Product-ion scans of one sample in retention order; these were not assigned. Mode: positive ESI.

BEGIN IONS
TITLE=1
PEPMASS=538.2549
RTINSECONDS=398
126.022 10
148.005 22
189.135 11
198.071 10
201.125 11
219.016 14
237.124 11
250.111 12
305.045 11
362.146 11
377.245 11
381.051 11
395.270 21
413.270 14
455.190 12
484.244 19
486.247 20
502.223 42
520.245 40
536.221 14
536.256 18
538.251 100
END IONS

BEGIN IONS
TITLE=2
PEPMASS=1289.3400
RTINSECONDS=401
120.079 100
129.100 18
183.148 14
187.109 16
201.092 14
211.144 15
244.163 20
245.162 14
259.105 17
334.135 16
356.157 12
406.227 28
406.728 21
462.269 14
464.284 13
568.294 12
666.115 12
714.395 18
811.454 50
812.455 28
1281.234 12
1287.792 13
END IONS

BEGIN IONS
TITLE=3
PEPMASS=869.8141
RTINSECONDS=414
110.071 61
120.078 42
129.100 100
136.077 38
159.091 60
169.094 38
199.107 28
201.125 34
214.117 37
215.099 30
216.104 29
217.081 34
217.116 27
226.115 31
242.145 34
244.090 34
300.156 41
325.194 30
339.193 28
345.138 30
409.171 30
439.249 27
END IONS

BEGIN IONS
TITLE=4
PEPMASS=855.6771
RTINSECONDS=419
101.072 19
104.054 26
126.052 17
129.101 78
136.074 66
157.131 17
171.074 17
173.128 100
174.133 22
181.096 28
201.126 35
215.138 35
219.078 44
225.117 20
229.116 19
230.047 18
247.076 32
264.096 24
300.153 22
316.147 19
555.302 21
560.288 17
END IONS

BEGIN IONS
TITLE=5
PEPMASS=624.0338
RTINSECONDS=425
477.989 6
540.006 14
558.015 4
622.029 100
END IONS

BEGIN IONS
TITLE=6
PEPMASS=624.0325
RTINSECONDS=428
477.988 5
540.005 13
558.015 5
622.029 100
END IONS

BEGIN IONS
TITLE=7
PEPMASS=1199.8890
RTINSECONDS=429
120.083 40
129.101 25
133.064 19
159.075 19
199.104 19
215.141 24
216.092 27
227.104 27
229.081 32
231.099 17
244.092 100
246.107 53
310.147 20
326.125 20
357.139 85
357.177 39
358.140 41
470.217 45
536.209 20
545.275 21
581.278 18
634.305 18
END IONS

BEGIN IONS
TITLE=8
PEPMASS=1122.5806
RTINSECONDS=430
102.053 30
114.053 26
120.081 31
133.060 22
136.075 28
159.077 19
171.114 23
173.127 31
229.082 35
241.080 20
244.092 100
246.106 41
279.156 20
313.115 25
342.142 26
357.138 53
374.171 34
376.181 26
470.219 29
571.269 22
709.337 21
955.480 34
END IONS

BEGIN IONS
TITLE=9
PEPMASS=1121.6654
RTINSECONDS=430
120.081 40
129.101 32
133.059 39
136.074 35
173.128 25
199.105 36
201.118 35
227.102 28
228.137 25
229.083 49
235.106 33
244.092 100
246.110 39
343.156 27
357.139 70
358.143 24
450.238 28
470.221 42
571.270 26
596.204 27
709.334 24
1085.524 29
END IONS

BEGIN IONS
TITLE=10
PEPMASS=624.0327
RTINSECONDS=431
477.988 4
540.005 14
622.029 100
END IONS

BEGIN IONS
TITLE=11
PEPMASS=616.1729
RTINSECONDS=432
89.959 5
120.080 8
195.046 5
219.084 5
247.997 5
350.925 5
371.661 5
393.967 7
395.241 9
413.974 5
425.000 5
443.237 6
462.561 5
481.756 5
504.265 5
536.209 5
556.152 5
557.161 58
558.162 17
559.159 6
614.182 10
616.173 100
END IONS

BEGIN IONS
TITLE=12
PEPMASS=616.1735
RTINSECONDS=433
120.082 4
256.190 2
372.095 2
383.031 2
451.180 2
484.251 3
498.143 2
498.202 3
502.260 4
512.571 2
520.281 3
543.160 4
544.162 2
555.172 5
556.073 2
556.191 2
557.161 49
558.165 10
559.120 2
559.164 5
614.176 9
616.174 100
END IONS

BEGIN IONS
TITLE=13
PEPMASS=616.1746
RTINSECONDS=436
498.143 2
499.152 3
543.147 2
555.164 3
556.164 3
557.161 48
558.164 18
559.165 5
614.175 9
616.173 100
END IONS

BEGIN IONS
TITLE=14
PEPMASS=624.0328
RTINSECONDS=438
477.988 4
540.005 13
622.029 100
END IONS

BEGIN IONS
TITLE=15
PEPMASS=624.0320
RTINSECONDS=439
477.988 5
540.005 11
558.015 4
622.029 100
END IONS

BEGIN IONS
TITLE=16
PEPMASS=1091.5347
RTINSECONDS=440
120.078 23
129.101 20
138.056 26
173.126 22
183.144 24
187.104 20
204.083 24
235.124 23
244.090 23
245.076 25
246.104 29
256.095 24
301.199 22
415.194 21
423.354 26
507.134 44
512.567 20
622.035 22
625.339 20
697.411 19
700.600 21
1091.536 100
END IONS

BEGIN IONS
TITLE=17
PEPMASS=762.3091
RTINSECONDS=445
120.079 10
129.104 13
136.071 7
159.090 6
213.159 6
214.189 7
215.142 7
227.102 7
229.115 7
233.168 7
240.133 10
263.098 8
268.135 7
288.146 10
299.138 100
300.141 40
301.141 7
475.169 55
476.168 14
535.223 7
585.270 7
622.045 7
END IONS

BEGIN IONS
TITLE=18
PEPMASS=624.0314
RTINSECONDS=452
477.988 4
540.005 12
558.015 5
622.029 100
END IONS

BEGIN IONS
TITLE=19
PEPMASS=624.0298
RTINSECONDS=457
477.988 5
540.005 14
558.015 4
622.029 100
END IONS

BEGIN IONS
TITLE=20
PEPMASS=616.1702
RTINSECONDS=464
134.924 13
141.063 13
147.070 12
221.056 13
222.131 14
254.133 14
287.080 12
338.144 13
380.946 13
411.104 13
425.369 14
469.551 15
471.317 12
471.390 14
498.159 17
498.308 16
534.267 13
557.163 66
558.170 22
602.021 17
610.487 12
616.174 100
END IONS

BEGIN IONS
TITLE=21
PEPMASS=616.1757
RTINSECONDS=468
129.068 13
155.086 13
199.030 13
200.138 14
239.977 15
287.130 12
312.195 13
336.175 13
355.196 13
371.009 14
384.949 12
391.163 12
414.914 13
420.878 14
484.241 13
485.279 14
555.318 12
557.176 22
558.155 31
584.294 13
614.174 13
616.174 100
END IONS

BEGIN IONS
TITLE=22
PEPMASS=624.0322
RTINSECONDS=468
393.970 4
477.989 5
540.005 14
558.017 5
622.028 100
END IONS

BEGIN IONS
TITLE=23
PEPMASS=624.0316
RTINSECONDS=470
477.989 5
540.006 14
558.016 5
622.028 100
END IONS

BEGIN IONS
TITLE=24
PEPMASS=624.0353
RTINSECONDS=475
477.988 5
540.005 13
622.029 100
END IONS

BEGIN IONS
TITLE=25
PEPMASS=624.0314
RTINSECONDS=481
477.990 5
540.006 12
558.015 5
622.029 100
END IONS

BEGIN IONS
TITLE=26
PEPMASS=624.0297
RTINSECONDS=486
477.990 4
540.005 13
622.028 100
END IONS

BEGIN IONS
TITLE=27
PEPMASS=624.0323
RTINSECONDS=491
477.988 5
540.006 12
622.029 100
END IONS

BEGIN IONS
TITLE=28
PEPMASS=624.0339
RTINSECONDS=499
477.988 5
540.005 13
622.029 100
END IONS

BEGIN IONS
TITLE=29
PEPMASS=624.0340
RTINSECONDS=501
540.005 12
622.029 100
END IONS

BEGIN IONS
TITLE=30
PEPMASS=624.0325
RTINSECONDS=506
477.989 5
540.005 11
558.016 4
622.029 100
END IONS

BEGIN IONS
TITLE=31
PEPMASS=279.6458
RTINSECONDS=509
98.983 12
104.108 24
112.990 41
118.921 33
124.999 19
135.923 10
136.932 31
149.023 15
154.941 9
162.945 48
163.952 13
166.064 19
180.956 33
181.026 14
184.073 100
192.955 19
198.967 16
210.967 16
224.102 10
228.978 12
240.096 13
246.045 10
END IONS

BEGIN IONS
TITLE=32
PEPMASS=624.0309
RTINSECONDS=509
477.991 5
540.006 12
622.029 100
END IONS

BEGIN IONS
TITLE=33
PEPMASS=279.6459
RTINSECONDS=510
104.106 20
105.110 14
112.991 46
118.920 16
125.001 18
135.925 21
136.931 73
139.026 10
148.042 11
154.940 22
156.887 11
162.946 41
172.952 13
180.956 18
184.073 100
184.947 15
192.957 21
210.968 24
211.915 10
240.096 15
248.951 11
258.041 14
END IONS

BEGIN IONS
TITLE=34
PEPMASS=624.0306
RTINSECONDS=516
477.988 4
540.005 11
558.016 5
622.029 100
END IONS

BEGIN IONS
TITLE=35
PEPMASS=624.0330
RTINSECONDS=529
477.989 6
540.006 12
558.016 5
622.029 100
END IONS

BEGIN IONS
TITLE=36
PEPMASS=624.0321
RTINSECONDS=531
477.989 6
540.004 12
622.029 100
END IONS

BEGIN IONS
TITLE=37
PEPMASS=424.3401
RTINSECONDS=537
54.895 7
95.085 10
123.114 18
131.004 9
135.115 10
144.100 11
157.047 11
165.131 8
179.140 16
184.072 16
209.966 7
240.100 7
263.234 16
285.003 7
295.192 7
296.113 7
317.182 16
335.188 14
337.203 10
353.200 9
380.973 7
424.340 100
END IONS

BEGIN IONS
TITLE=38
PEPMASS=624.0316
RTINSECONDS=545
477.990 4
540.006 12
558.013 4
622.029 100
END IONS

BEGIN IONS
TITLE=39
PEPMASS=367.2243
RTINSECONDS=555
91.055 69
120.087 41
144.024 45
146.092 66
155.098 42
157.907 47
159.107 41
168.963 43
174.132 45
181.115 42
188.993 42
198.010 44
201.161 43
203.080 42
228.928 43
239.137 100
245.100 56
276.156 41
293.166 41
300.875 41
302.936 46
328.938 45
END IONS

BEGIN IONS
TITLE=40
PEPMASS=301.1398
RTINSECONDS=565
112.990 25
117.069 9
118.919 26
121.075 10
125.000 9
135.927 14
136.931 100
138.937 9
154.942 30
162.949 19
172.948 19
174.949 11
180.960 11
184.073 24
192.958 25
210.965 28
216.975 9
226.018 8
228.980 22
240.097 8
246.987 9
296.058 10
END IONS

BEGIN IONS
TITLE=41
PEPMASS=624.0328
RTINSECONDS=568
477.989 5
540.005 14
558.015 5
622.028 100
END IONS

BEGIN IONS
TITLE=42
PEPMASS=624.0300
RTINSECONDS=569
477.987 5
540.004 15
558.017 4
622.028 100
END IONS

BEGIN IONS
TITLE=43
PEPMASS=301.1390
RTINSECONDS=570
91.065 9
104.105 15
112.992 19
118.920 29
131.974 9
136.930 100
145.100 7
149.034 8
154.939 38
158.045 8
160.980 7
168.991 8
172.954 13
184.072 19
192.956 37
195.967 13
199.977 7
210.966 18
213.978 11
242.062 12
254.994 8
297.991 8
END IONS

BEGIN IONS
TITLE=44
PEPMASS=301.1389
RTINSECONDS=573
118.919 39
124.122 11
125.001 11
128.989 11
129.993 11
136.930 100
154.941 46
158.032 12
160.990 10
172.951 23
174.942 19
184.077 12
186.993 12
192.956 30
201.034 12
210.967 18
211.973 14
215.996 12
228.976 32
232.911 14
242.998 12
285.235 11
END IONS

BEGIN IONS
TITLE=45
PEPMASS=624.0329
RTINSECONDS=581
477.988 5
540.005 13
622.028 100
END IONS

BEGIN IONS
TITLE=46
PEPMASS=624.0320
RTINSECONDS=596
477.989 4
540.005 11
558.015 5
622.029 100
END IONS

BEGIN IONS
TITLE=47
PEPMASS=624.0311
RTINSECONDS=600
393.970 4
477.990 5
540.005 14
558.017 4
622.029 100
END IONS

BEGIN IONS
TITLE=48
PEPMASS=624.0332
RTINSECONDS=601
477.989 5
540.006 12
622.028 100
END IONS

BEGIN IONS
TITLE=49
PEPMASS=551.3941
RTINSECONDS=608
95.086 10
112.026 39
121.099 12
131.001 63
149.013 16
161.127 9
184.070 13
197.118 43
206.121 30
223.048 11
243.142 49
245.225 10
263.233 14
319.193 62
320.192 20
337.202 92
338.206 17
355.211 11
374.257 100
374.758 47
375.260 10
376.259 9
END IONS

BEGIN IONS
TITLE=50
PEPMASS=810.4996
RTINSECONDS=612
184.075 5
313.097 4
319.193 53
320.198 10
337.203 79
338.206 21
343.195 7
355.211 10
363.228 4
393.231 58
394.233 14
409.187 6
411.199 10
413.200 7
417.234 8
456.225 100
457.228 31
458.226 7
END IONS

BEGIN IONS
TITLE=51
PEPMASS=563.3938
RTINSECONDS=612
131.001 69
149.011 18
163.093 20
172.099 17
181.101 17
197.118 50
209.117 91
218.127 31
243.018 20
243.141 20
263.236 35
319.194 56
337.203 61
337.273 30
338.288 22
343.191 75
344.195 28
374.257 29
374.755 24
386.254 100
386.757 59
387.265 31
END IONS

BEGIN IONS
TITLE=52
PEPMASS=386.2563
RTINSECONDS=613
95.089 28
112.988 28
119.016 16
131.002 62
147.113 16
149.012 29
163.095 28
172.098 37
181.105 27
185.009 16
197.116 19
206.127 19
207.123 17
209.118 87
259.056 17
319.189 55
320.197 18
337.203 59
338.201 16
343.194 100
344.194 17
361.200 15
END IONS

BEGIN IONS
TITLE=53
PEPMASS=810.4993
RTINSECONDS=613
159.088 7
184.070 10
193.996 7
243.017 6
319.193 66
320.198 15
335.163 6
337.204 90
338.208 17
339.219 10
343.190 11
355.210 5
361.197 5
393.231 65
394.231 15
405.229 6
411.197 12
412.208 6
413.199 9
417.227 8
456.226 100
457.227 19
END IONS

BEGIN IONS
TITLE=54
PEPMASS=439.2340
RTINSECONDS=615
114.005 4
121.110 6
131.001 7
144.990 4
178.019 6
191.141 5
204.241 4
257.108 8
313.271 5
319.191 82
320.196 18
321.194 7
321.221 7
337.204 100
337.359 4
338.209 12
339.209 7
343.170 4
343.203 4
345.149 4
355.216 10
375.218 6
END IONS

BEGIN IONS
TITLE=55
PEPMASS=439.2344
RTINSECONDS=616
127.018 4
131.018 4
172.102 5
175.145 4
178.022 6
185.055 4
221.085 4
258.992 6
260.168 4
292.266 4
303.206 4
313.268 4
319.193 69
320.198 22
321.205 5
337.204 100
337.309 7
338.209 14
339.206 6
349.693 4
355.216 6
361.223 7
END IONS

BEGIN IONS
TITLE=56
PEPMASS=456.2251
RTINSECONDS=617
100.114 9
151.009 10
158.992 9
194.000 12
222.993 9
251.132 8
271.043 8
271.099 9
274.952 10
287.082 9
319.192 59
320.195 11
321.207 11
334.164 10
335.163 9
337.203 100
338.207 25
339.213 17
341.284 9
355.218 24
358.207 9
454.384 15
END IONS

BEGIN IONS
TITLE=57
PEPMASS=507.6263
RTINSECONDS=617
112.989 16
117.072 15
136.992 15
204.970 15
224.931 16
230.098 15
265.067 17
268.954 16
272.231 17
279.107 15
319.194 100
320.191 28
321.237 19
323.188 17
337.205 89
355.210 29
361.128 17
396.127 18
413.193 15
435.676 15
461.222 19
477.980 16
END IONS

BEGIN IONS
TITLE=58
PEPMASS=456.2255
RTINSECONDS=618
131.009 9
159.079 9
159.114 10
162.083 10
166.001 9
209.116 10
211.234 9
214.909 9
219.102 10
223.067 9
224.052 9
243.054 10
257.096 9
267.100 9
319.194 58
320.197 22
327.208 10
335.159 12
337.203 100
338.208 14
355.216 16
393.228 10
END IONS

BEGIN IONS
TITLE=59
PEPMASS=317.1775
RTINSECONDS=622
95.087 9
110.972 14
121.104 17
124.994 9
133.030 9
153.021 9
159.042 10
159.107 10
170.974 9
172.029 8
173.140 11
179.040 10
187.047 8
214.125 10
227.096 12
231.922 8
238.094 9
243.144 9
246.086 10
261.107 16
297.136 9
317.178 100
END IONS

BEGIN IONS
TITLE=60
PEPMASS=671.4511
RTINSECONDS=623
144.121 8
184.071 7
195.043 7
226.939 7
311.264 7
317.177 100
318.179 28
319.197 53
320.191 13
335.189 56
336.193 10
337.205 47
338.215 8
341.119 7
341.176 13
343.188 9
384.165 7
393.142 9
393.229 15
418.677 7
622.071 7
671.461 14
END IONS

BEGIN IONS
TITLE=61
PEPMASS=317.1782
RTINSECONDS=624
61.950 4
97.968 6
110.975 8
128.985 6
129.066 5
136.934 5
145.095 5
147.046 6
161.131 7
168.041 5
168.095 6
177.099 4
186.050 4
195.076 6
227.224 4
248.112 4
249.116 5
264.106 4
279.123 11
281.883 4
315.160 5
317.176 100
END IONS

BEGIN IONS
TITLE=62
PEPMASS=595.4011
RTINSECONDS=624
301.199 6
317.178 100
318.180 20
335.188 45
336.193 8
337.182 4
END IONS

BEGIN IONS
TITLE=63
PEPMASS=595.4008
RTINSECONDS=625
317.177 100
318.180 22
335.188 49
336.190 10
END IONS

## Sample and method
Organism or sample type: Mus musculus
MS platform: maXis
Preparation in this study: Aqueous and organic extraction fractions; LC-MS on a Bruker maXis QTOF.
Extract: aqueous
Data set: Mouse dataset
Keywords: Mouse
